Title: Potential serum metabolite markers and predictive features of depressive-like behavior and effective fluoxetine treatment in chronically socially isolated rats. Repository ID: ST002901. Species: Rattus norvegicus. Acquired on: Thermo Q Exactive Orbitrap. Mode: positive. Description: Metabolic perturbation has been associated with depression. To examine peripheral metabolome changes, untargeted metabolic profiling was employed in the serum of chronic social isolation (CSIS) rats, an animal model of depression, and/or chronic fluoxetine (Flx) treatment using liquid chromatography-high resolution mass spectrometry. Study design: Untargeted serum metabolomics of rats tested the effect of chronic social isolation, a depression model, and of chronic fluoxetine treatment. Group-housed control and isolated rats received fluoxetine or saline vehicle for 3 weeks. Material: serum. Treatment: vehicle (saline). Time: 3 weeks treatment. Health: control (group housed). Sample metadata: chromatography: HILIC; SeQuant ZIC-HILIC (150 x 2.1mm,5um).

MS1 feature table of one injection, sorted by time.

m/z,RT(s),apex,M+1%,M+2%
130.159,1036,4.8e5,-,-
155.079,1036,4.3e5,-,-
144.138,1036,4.3e5,-,-
60.045,1036,3.1e5,-,-
134.094,1036,2.9e5,-,-
233.021,1036,1.5e5,-,-
331.132,1036,1.2e5,-,-
97.076,1036,1.2e5,-,-
309.150,1036,1.0e5,-,-
60.081,1036,9.8e4,-,-
287.168,1036,8.3e4,-,-
238.111,1036,7.9e4,-,-
138.091,1036,6.4e4,-,-
157.097,1036,6.2e4,-,-
211.141,1036,5.6e4,-,-
127.123,1036,5.2e4,-,-
139.086,1036,3.8e4,-,-
137.107,1036,3.0e4,-,-
75.057,1036,2.7e4,-,-
222.148,1036,2.5e4,-,-
178.086,1036,2.4e4,-,-
210.112,1036,2.3e4,-,-
236.164,1036,2.2e4,-,-
177.061,1040,6.2e5,-,-
76.039,1040,3.2e5,-,-
83.069,1040,8.8e4,-,-
187.180,1040,5.6e4,-,-
341.087,1040,5.4e4,-,-
75.063,1040,4.2e4,-,-
141.066,1040,3.1e4,-,-
235.089,1040,3.0e4,-,-
228.268,1040,2.9e4,-,-
241.081,1040,2.9e4,-,-
238.080,1040,2.7e4,-,-
94.062,1040,2.6e4,-,-
160.075,1040,2.4e4,-,-
156.072,1040,2.2e4,-,-
89.042,1040,2.2e4,-,-
165.102,1040,2.2e4,-,-
70.065,1043,7.6e5,-,-
244.128,1043,5.6e5,11,10
153.113,1043,4.5e5,-,-
240.101,1043,3.1e4,-,-
136.087,1046,4.0e4,-,-
213.098,1050,4.9e4,-,-
83.075,1050,2.1e4,-,-
195.160,1053,7.5e4,-,-
112.099,1053,2.9e4,-,-
163.107,1063,3.6e5,-,-
76.039,1063,2.2e5,-,-
132.102,1066,1.4e6,6,-
90.055,1066,1.2e6,-,-
130.086,1066,1.0e6,-,-
114.066,1066,8.3e5,-,-
128.070,1066,7.5e5,-,-
144.982,1066,7.1e5,-,-
83.058,1066,3.5e5,-,-
170.165,1066,3.1e5,-,-
127.086,1066,3.3e4,-,-
144.081,1066,3.1e4,-,-
216.123,1066,2.9e4,-,-
136.048,1066,2.7e4,-,-
221.092,1066,2.6e4,-,-
152.036,1066,2.4e4,-,-
200.128,1066,2.2e4,-,-
380.255,1066,2.2e4,-,-
130.159,1070,5.3e5,-,-
61.029,1070,1.8e5,-,-
300.191,1070,5.2e4,-,-
520.310,1070,2.6e4,-,-
205.041,1070,2.4e4,-,-
151.625,1073,3.7e5,17,-
246.155,1073,5.1e4,-,-
189.134,1076,2.5e5,-,-
317.131,1076,2.8e4,-,-
130.086,1079,8.0e5,-,-
295.149,1079,2.1e5,13,-
83.052,1079,7.5e4,-,-
83.058,1083,3.5e5,-,-
331.147,1086,7.4e5,14,-
276.166,1086,1.0e5,-,-
281.194,1086,8.6e4,-,-
232.140,1089,5.9e5,-,-
291.154,1089,5.5e5,-,-
259.212,1089,3.5e5,-,-
353.128,1089,1.4e5,-,-
112.112,1089,1.3e5,-,-
317.179,1089,1.3e5,-,-
273.144,1089,1.2e5,-,-
189.073,1089,6.0e4,-,-
170.128,1089,2.9e4,-,-
213.159,1089,2.8e4,-,-
158.081,1089,2.5e4,-,-
174.081,1089,2.4e4,-,-
238.082,1089,2.3e4,-,-
308.217,1089,2.3e4,-,-
139.098,1093,7.5e5,6,-
144.982,1093,7.0e5,-,-
207.057,1093,6.7e5,-,-
128.070,1093,6.3e5,-,-
125.015,1093,5.2e5,8,-
130.159,1093,5.1e5,-,-
129.138,1093,3.4e5,-,-
104.070,1093,3.1e5,-,-
61.029,1093,1.8e5,-,-
122.071,1093,6.1e4,-,-
88.050,1093,4.5e4,-,-
239.097,1093,4.4e4,-,-
180.102,1093,2.9e4,-,-
147.162,1093,2.7e4,-,-
152.107,1093,2.5e4,-,-
177.046,1093,2.2e4,-,-
74.096,1096,1.7e6,-,-
83.072,1099,2.4e4,-,-
132.102,1103,1.3e6,-,-
64.016,1103,9.6e5,-,-
83.040,1103,4.0e4,-,-
129.104,1103,2.3e4,-,-
84.057,1106,4.0e5,-,-
81.042,1106,3.1e4,-,-
164.920,1109,2.7e4,-,-
206.152,1113,7.0e5,22,-
161.128,1113,7.3e4,-,-
240.101,1113,2.4e4,-,-
155.122,1116,1.0e5,-,-
262.150,1116,7.3e4,-,-
146.060,1116,4.9e4,-,-
151.086,1116,2.7e4,-,-
156.149,1119,3.5e5,-,-
60.045,1119,2.6e5,-,-
61.029,1119,2.0e5,-,-
125.107,1119,1.2e5,-,-
155.118,1119,9.8e4,-,-
238.109,1119,5.8e4,-,-
107.967,1119,5.0e4,-,-
91.095,1119,4.2e4,-,-
165.010,1119,3.4e4,-,-
112.039,1119,2.3e4,-,-
151.031,1119,2.2e4,-,-
165.028,1119,2.1e4,-,-
130.134,1123,5.7e5,-,-
113.107,1123,1.4e5,-,-
173.116,1123,4.8e4,-,-
172.144,1123,3.6e4,-,-
126.102,1129,6.2e5,6,-
117.138,1129,2.5e5,7,-
109.076,1129,1.7e5,-,-
158.964,1129,8.6e4,-,-
209.946,1129,2.7e4,-,-
148.935,1129,2.2e4,-,-
105.042,1133,8.4e5,-,-
84.057,1133,3.9e5,-,-
127.012,1133,1.7e5,-,-
234.144,1133,2.8e4,-,-
74.096,1139,1.6e6,-,-
126.128,1139,3.0e4,-,-
119.060,1139,2.1e4,-,-
95.060,1142,1.7e6,-,-
118.086,1142,1.6e6,-,-
144.982,1142,7.3e5,-,-
226.080,1142,5.6e5,-,-
147.168,1142,1.7e5,-,-
135.003,1142,1.3e5,-,-
393.297,1142,8.8e4,-,-
152.070,1142,6.9e4,-,-
252.126,1142,6.1e4,-,-
143.154,1142,4.8e4,-,-
154.050,1142,3.3e4,-,-
210.057,1142,3.2e4,-,-
224.083,1146,1.7e6,-,-
123.055,1146,7.3e5,-,-
317.217,1146,7.3e4,-,-
122.079,1146,6.9e4,-,-
82.945,1146,2.6e4,-,-
269.210,1146,2.2e4,-,-
171.149,1149,4.3e5,-,-
874.447,1149,3.7e5,65,-
874.697,1149,3.4e5,16,-
104.070,1149,2.8e5,-,-
874.196,1149,1.7e5,79,-
880.193,1149,6.6e4,-,-
879.943,1149,6.3e4,72,-
275.171,1149,3.8e4,-,-
879.691,1149,3.5e4,-,-
164.107,1149,2.6e4,-,-
188.175,1152,1.1e6,9,-
83.052,1152,6.7e4,-,-
128.082,1152,3.3e4,-,-
155.081,1152,2.8e4,-,-
394.299,1152,2.4e4,-,-
105.070,1152,2.4e4,-,-
127.050,1152,2.4e4,-,-
153.102,1152,2.3e4,-,-
114.066,1156,7.5e5,-,-
130.159,1156,5.1e5,-,-
102.055,1156,2.8e5,-,-
225.086,1156,2.0e5,-,-
83.069,1156,4.7e4,-,-
239.097,1156,4.2e4,-,-
83.080,1156,4.1e4,-,-
